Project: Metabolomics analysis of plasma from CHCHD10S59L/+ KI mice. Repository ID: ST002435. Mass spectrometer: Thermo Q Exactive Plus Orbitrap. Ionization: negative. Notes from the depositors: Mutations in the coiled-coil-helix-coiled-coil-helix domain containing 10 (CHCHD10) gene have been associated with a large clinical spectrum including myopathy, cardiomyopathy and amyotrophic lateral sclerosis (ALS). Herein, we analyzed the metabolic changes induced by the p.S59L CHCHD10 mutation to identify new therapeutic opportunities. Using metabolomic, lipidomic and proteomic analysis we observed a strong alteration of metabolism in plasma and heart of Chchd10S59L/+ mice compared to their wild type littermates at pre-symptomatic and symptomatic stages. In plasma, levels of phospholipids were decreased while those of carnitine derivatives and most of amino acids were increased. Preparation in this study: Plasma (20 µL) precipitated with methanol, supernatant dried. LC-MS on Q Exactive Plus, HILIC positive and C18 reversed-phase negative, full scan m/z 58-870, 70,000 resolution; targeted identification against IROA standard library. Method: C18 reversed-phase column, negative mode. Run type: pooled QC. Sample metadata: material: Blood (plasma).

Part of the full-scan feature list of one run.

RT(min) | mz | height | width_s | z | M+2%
1.45 | 111.008 | 1.1e7 | 7 | 1 | -
1.45 | 638.147 | 2.6e6 | 5 | - | -
1.47 | 346.056 | 3.7e6 | 6 | - | -
1.47 | 112.984 | 2.5e6 | 12 | - | -
1.48 | 180.066 | 4.0e6 | 3 | 1 | -
1.48 | 313.066 | 1.8e6 | 13 | - | -
1.49 | 645.089 | 1.3e6 | 9 | - | -
1.53 | 352.997 | 1.0e7 | 6 | 1 | 57
1.53 | 356.993 | 3.7e6 | 6 | - | -
1.53 | 166.017 | 2.7e6 | 9 | - | -
1.58 | 145.013 | 2.1e6 | 10 | - | -
1.58 | 170.832 | 2.1e6 | 8 | 1 | 49
1.58 | 168.835 | 1.3e6 | 7 | - | -
1.60 | 285.990 | 2.4e6 | 36 | 1 | -
1.60 | 353.011 | 1.8e6 | 21 | 1 | -
1.61 | 115.002 | 1.3e6 | 5 | 1 | -
1.62 | 290.874 | 1.4e6 | 3 | 1 | 31
1.62 | 288.877 | 1.4e6 | 3 | - | -
1.63 | 128.034 | 2.3e7 | 5 | 1 | -
1.63 | 151.025 | 4.5e6 | 4 | 1 | -
1.66 | 117.018 | 4.0e7 | 4 | 1 | -
1.66 | 73.028 | 3.3e6 | 4 | - | -
1.66 | 216.944 | 2.1e6 | 3 | - | -
1.66 | 254.982 | 1.7e6 | 7 | - | -
1.67 | 261.942 | 1.4e6 | 6 | - | -
1.67 | 287.958 | 1.3e6 | 3 | 1 | -
1.68 | 369.006 | 8.1e6 | 28 | - | -
1.69 | 277.861 | 1.7e6 | 6 | 1 | 98
1.72 | 197.808 | 4.9e6 | 16 | - | -
1.72 | 195.810 | 3.9e6 | 19 | 1 | -
1.72 | 199.805 | 2.4e6 | 19 | 1 | -
1.73 | 370.008 | 1.2e6 | 27 | - | -
1.81 | 205.839 | 1.2e6 | 12 | - | -
1.82 | 207.836 | 1.2e6 | 11 | - | -
1.87 | 289.068 | 1.4e6 | 4 | 1 | -
1.87 | 243.062 | 7.0e6 | 5 | 1 | -
1.93 | 247.963 | 3.5e6 | 5 | 1 | -
1.93 | 227.905 | 3.3e6 | 5 | 1 | 62
1.93 | 259.999 | 1.4e6 | 3 | 1 | 2
1.93 | 103.039 | 1.6e7 | 4 | 1 | 1
1.93 | 253.919 | 1.4e6 | 4 | - | -
2.03 | 611.145 | 2.5e6 | 5 | 1 | 10
2.07 | 103.039 | 5.4e6 | 5 | - | -
2.07 | 247.963 | 1.5e6 | 4 | 1 | 2
2.07 | 227.905 | 1.2e6 | 5 | 1 | 66
2.32 | 103.039 | 7.8e6 | 7 | 1 | 1
2.39 | 96.959 | 6.0e7 | 54 | 1 | -
2.40 | 241.883 | 3.0e6 | 57 | - | -
2.47 | 98.955 | 3.1e6 | 49 | - | -
2.95 | 131.034 | 2.1e6 | 5 | 1 | -
3.39 | 164.071 | 7.0e6 | 6 | 1 | -
4.24 | 207.931 | 3.1e6 | 376 | - | -
4.48 | 144.066 | 4.3e6 | 6 | - | -
4.55 | 283.069 | 1.9e6 | 4 | 1 | -
4.65 | 235.926 | 4.2e6 | 410 | - | -
5.01 | 326.125 | 1.4e6 | 5 | - | -
5.15 | 241.083 | 1.3e6 | 3 | 1 | 2
5.28 | 203.082 | 1.5e7 | 4 | 1 | 1
5.28 | 271.070 | 2.1e6 | 4 | 1 | -
5.34 | 194.045 | 3.1e6 | 4 | 1 | -
5.44 | 117.055 | 4.0e6 | 9 | 1 | 1
5.64 | 158.081 | 1.2e6 | 3 | 1 | -
5.66 | 218.103 | 6.3e6 | 3 | 1 | 1
5.77 | 202.108 | 1.5e6 | 3 | 1 | -
5.82 | 144.066 | 2.7e6 | 4 | 1 | -
5.89 | 115.039 | 2.0e6 | 10 | 1 | -
5.96 | 137.023 | 2.5e6 | 3 | 1 | -
6.03 | 181.050 | 5.0e6 | 4 | 1 | 1
6.19 | 208.061 | 1.3e6 | 4 | 1 | -
6.30 | 145.050 | 6.0e6 | 62 | 1 | -
6.50 | 259.130 | 1.5e6 | 3 | 1 | -
6.58 | 158.081 | 3.4e6 | 4 | 1 | -
6.78 | 138.055 | 7.2e6 | 3 | 1 | -
6.88 | 216.981 | 1.4e6 | 9 | - | -
6.91 | 121.028 | 5.6e6 | 4 | 1 | -
7.01 | 158.081 | 3.3e6 | 4 | 1 | 1
7.04 | 188.986 | 7.5e6 | 10 | - | -
7.11 | 178.050 | 5.7e7 | 4 | 1 | -
7.11 | 246.038 | 4.3e6 | 4 | 1 | 1
7.11 | 134.060 | 3.3e6 | 4 | 1 | -
7.14 | 200.092 | 2.2e6 | 9 | - | -
7.31 | 172.097 | 2.0e7 | 3 | 1 | 1
7.31 | 240.085 | 1.4e6 | 3 | 1 | -
7.48 | 230.997 | 3.0e6 | 6 | - | -
7.55 | 159.065 | 4.0e6 | 25 | 1 | -
7.64 | 172.040 | 4.2e6 | 4 | 1 | -
7.76 | 327.073 | 1.5e6 | 4 | 1 | 3
7.77 | 192.066 | 4.2e6 | 4 | 1 | -
7.89 | 158.081 | 2.9e6 | 4 | 1 | -
7.91 | 172.991 | 2.7e7 | 9 | 1 | 5
7.97 | 241.119 | 1.1e6 | 3 | 1 | 2
8.01 | 131.070 | 1.7e6 | 16 | - | -
8.06 | 287.162 | 1.3e6 | 3 | 1 | -
8.09 | 290.173 | 5.7e6 | 5 | 1 | 2
8.09 | 276.157 | 1.2e6 | 5 | 1 | -
8.12 | 158.081 | 5.5e6 | 4 | 1 | 1
8.15 | 212.002 | 2.2e7 | 9 | 1 | -
8.29 | 293.118 | 4.1e6 | 4 | 1 | 4
8.36 | 241.119 | 4.4e6 | 3 | 1 | -
8.41 | 221.947 | 2.0e6 | 150 | - | -
8.45 | 818.855 | 1.2e6 | 3 | 2 | -
8.52 | 192.066 | 4.6e6 | 4 | 1 | -
8.53 | 208.061 | 1.8e6 | 4 | 1 | -
8.55 | 172.097 | 5.1e6 | 4 | 1 | -
8.59 | 174.955 | 5.3e6 | 143 | - | -
8.63 | 231.077 | 2.3e6 | 4 | - | -
8.63 | 222.090 | 4.3e6 | 3 | 1 | 34
8.63 | 204.066 | 2.3e6 | 6 | 1 | -
8.63 | 134.894 | 1.7e6 | 3 | - | -
8.64 | 186.113 | 9.0e8 | 3 | 1 | -
8.64 | 395.217 | 1.7e7 | 3 | 1 | 2
8.64 | 286.039 | 1.7e7 | 3 | 1 | -
8.64 | 125.096 | 1.1e7 | 3 | 1 | -
8.64 | 463.205 | 2.7e6 | 4 | 1 | -
8.64 | 457.188 | 1.9e6 | 3 | 1 | -
8.64 | 456.158 | 1.7e6 | 3 | 1 | -
8.64 | 373.235 | 1.1e7 | 3 | 1 | 3
8.64 | 187.110 | 2.5e6 | 4 | - | -
8.64 | 142.123 | 1.8e6 | 3 | 1 | -
8.64 | 287.040 | 1.6e6 | 4 | - | -
8.65 | 254.101 | 3.4e7 | 5 | 1 | -
8.65 | 244.072 | 3.3e6 | 4 | 1 | 31
8.65 | 305.013 | 1.6e6 | 2 | - | -
8.65 | 99.924 | 1.2e6 | 5 | - | -
8.65 | 208.095 | 2.6e6 | 4 | 1 | -
8.66 | 322.089 | 2.4e6 | 6 | 1 | -
8.66 | 316.072 | 1.7e6 | 6 | - | -
8.67 | 214.108 | 2.3e6 | 6 | 1 | -
8.67 | 161.045 | 1.4e6 | 496 | - | -
8.68 | 331.036 | 1.3e6 | 5 | - | -
8.68 | 224.056 | 1.7e6 | 4 | 1 | -
8.68 | 145.050 | 1.4e6 | 97 | - | -
8.71 | 144.045 | 5.9e6 | 3 | - | -
8.72 | 221.947 | 2.2e6 | 61 | - | -
8.72 | 235.926 | 2.1e6 | 59 | - | -
8.75 | 216.124 | 1.8e6 | 4 | 1 | -
8.75 | 248.151 | 1.2e6 | 4 | 1 | -
8.75 | 234.135 | 1.7e6 | 4 | 1 | -
8.75 | 144.923 | 1.2e6 | 11 | - | -
8.76 | 172.097 | 3.0e6 | 4 | 1 | -
8.76 | 207.931 | 1.2e6 | 40 | - | -
8.79 | 426.191 | 2.2e6 | 3 | 1 | 4
8.81 | 245.013 | 4.4e6 | 5 | - | -
8.81 | 197.043 | 1.1e6 | 6 | - | -
8.81 | 247.119 | 1.8e6 | 4 | 1 | -
8.81 | 164.035 | 1.4e6 | 4 | 1 | -
8.82 | 129.055 | 9.7e6 | 6 | 1 | -
8.83 | 245.093 | 2.1e6 | 3 | 1 | -
8.84 | 206.082 | 2.6e6 | 3 | 1 | -
8.84 | 226.108 | 2.4e6 | 4 | 1 | -
8.89 | 488.228 | 1.3e6 | 4 | 1 | -
8.91 | 173.081 | 1.0e8 | 5 | 1 | 1
8.91 | 195.063 | 1.6e7 | 6 | 1 | 1
8.91 | 111.080 | 3.5e6 | 5 | 1 | -
8.91 | 263.052 | 2.2e6 | 6 | 1 | -
8.91 | 257.035 | 1.5e6 | 6 | 1 | -
8.91 | 369.154 | 1.4e6 | 4 | 1 | -
8.92 | 359.126 | 1.7e6 | 3 | 1 | 3
8.92 | 172.097 | 4.0e6 | 4 | - | -
8.93 | 242.140 | 1.3e6 | 3 | 1 | -
8.95 | 206.082 | 2.4e6 | 4 | 1 | -
8.99 | 144.923 | 1.2e6 | 4 | - | -
8.99 | 258.135 | 1.8e6 | 7 | 1 | -
9.00 | 226.108 | 1.4e6 | 5 | 1 | -
9.02 | 157.086 | 2.7e6 | 6 | - | -
9.03 | 121.028 | 1.6e6 | 5 | 1 | -
9.05 | 210.113 | 2.1e6 | 4 | 1 | -
9.09 | 187.007 | 2.4e6 | 6 | 1 | 5
9.09 | 197.043 | 1.3e6 | 6 | 1 | -
9.09 | 129.055 | 8.6e6 | 6 | 1 | 1
9.11 | 171.066 | 2.1e6 | 4 | 1 | -
9.19 | 204.066 | 2.5e6 | 4 | 1 | -
9.22 | 254.140 | 1.1e6 | 3 | 1 | -
9.36 | 241.108 | 5.2e6 | 4 | 1 | -
9.37 | 246.992 | 4.6e6 | 6 | - | -
9.37 | 240.124 | 3.2e6 | 3 | 1 | 1
9.37 | 214.145 | 1.1e6 | 4 | 1 | -
9.39 | 217.108 | 1.6e6 | 6 | 1 | -
9.43 | 189.113 | 2.7e6 | 3 | 1 | -
9.45 | 200.129 | 1.3e7 | 3 | 1 | -
9.45 | 401.230 | 1.3e6 | 5 | 1 | -
9.45 | 268.117 | 1.3e6 | 3 | 1 | -
9.46 | 254.140 | 1.9e6 | 3 | 1 | -
9.46 | 144.923 | 1.2e6 | 44 | - | -
9.46 | 210.150 | 1.2e6 | 3 | 1 | -
9.46 | 99.925 | 1.3e6 | 65 | - | -
9.47 | 297.098 | 2.2e6 | 3 | 1 | -
9.50 | 261.135 | 2.8e6 | 4 | 1 | 2
9.50 | 137.023 | 2.2e6 | 5 | - | -
9.55 | 238.072 | 1.4e6 | 3 | 1 | -
9.56 | 385.235 | 8.2e6 | 3 | 1 | 3
9.56 | 571.234 | 1.1e6 | 3 | 1 | 4
9.57 | 189.113 | 2.6e6 | 3 | 1 | -
9.57 | 243.124 | 1.9e6 | 5 | 1 | -
9.59 | 230.997 | 1.1e8 | 6 | 1 | 4
9.59 | 151.039 | 7.1e6 | 6 | 1 | 1
9.59 | 298.985 | 2.7e6 | 5 | 1 | -
9.64 | 242.944 | 1.2e6 | 45 | - | -
9.68 | 371.219 | 4.3e6 | 4 | 1 | -
9.69 | 231.124 | 1.7e6 | 4 | 1 | -
